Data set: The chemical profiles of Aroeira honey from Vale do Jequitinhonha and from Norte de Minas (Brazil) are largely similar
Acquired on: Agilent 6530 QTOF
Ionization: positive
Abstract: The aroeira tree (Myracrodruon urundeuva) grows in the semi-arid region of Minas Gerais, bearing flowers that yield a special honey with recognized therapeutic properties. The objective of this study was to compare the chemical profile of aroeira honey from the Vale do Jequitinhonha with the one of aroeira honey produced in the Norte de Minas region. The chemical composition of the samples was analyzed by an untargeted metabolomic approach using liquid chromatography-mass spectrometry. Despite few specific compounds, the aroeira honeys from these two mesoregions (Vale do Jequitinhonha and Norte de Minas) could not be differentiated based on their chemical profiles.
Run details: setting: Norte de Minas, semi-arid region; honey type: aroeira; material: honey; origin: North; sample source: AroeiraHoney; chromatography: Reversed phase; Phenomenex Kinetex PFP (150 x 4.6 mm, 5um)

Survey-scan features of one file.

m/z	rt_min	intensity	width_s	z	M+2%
174.150	6.37	9.8e5	6	1	1
347.291	6.37	1.3e4	3	1	-
132.081	6.54	1.2e4	10	-	-
372.104	6.54	4.8e3	13	1	-
282.134	6.55	1.9e4	13	-	-
246.113	6.55	4.3e3	13	-	-
178.087	6.55	1.2e4	11	1	-
310.131	6.56	1.0e6	14	1	3
328.140	6.56	2.9e5	14	1	3
161.068	6.56	8.5e3	14	-	-
292.119	6.57	6.3e4	14	1	-
264.124	6.57	4.7e4	13	1	3
366.095	6.60	1.5e4	12	-	-
350.122	6.61	2.2e5	9	1	3
490.193	6.61	6.7e4	9	1	-
472.182	6.61	2.2e4	9	1	5
529.153	6.61	5.8e3	4	1	-
119.073	6.62	2.7e4	5	-	-
105.045	6.62	1.8e4	6	1	-
106.066	6.62	5.3e3	21	-	-
148.076	6.62	4.5e3	5	-	-
103.055	6.63	5.5e5	6	1	-
121.084	6.63	4.7e5	5	1	-
107.050	6.63	2.1e5	6	1	1
131.050	6.63	1.2e5	5	1	-
166.087	6.63	1.1e5	6	1	1
120.209	6.63	6.9e4	2	-	-
512.174	6.63	3.1e4	6	1	6
149.060	6.63	2.9e4	6	1	-
105.070	6.63	2.6e4	6	-	-
369.112	6.63	1.4e4	4	1	-
118.066	6.63	1.3e4	5	-	-
534.191	6.63	8.2e3	4	1	10
210.051	6.63	7.6e3	5	-	-
531.165	6.63	7.1e3	5	1	12
102.047	6.63	6.3e3	5	-	-
520.205	6.63	4.4e3	4	1	-
188.068	6.64	4.4e3	6	1	-
204.034	6.65	8.7e3	7	-	-
302.114	6.70	5.0e3	4	1	-
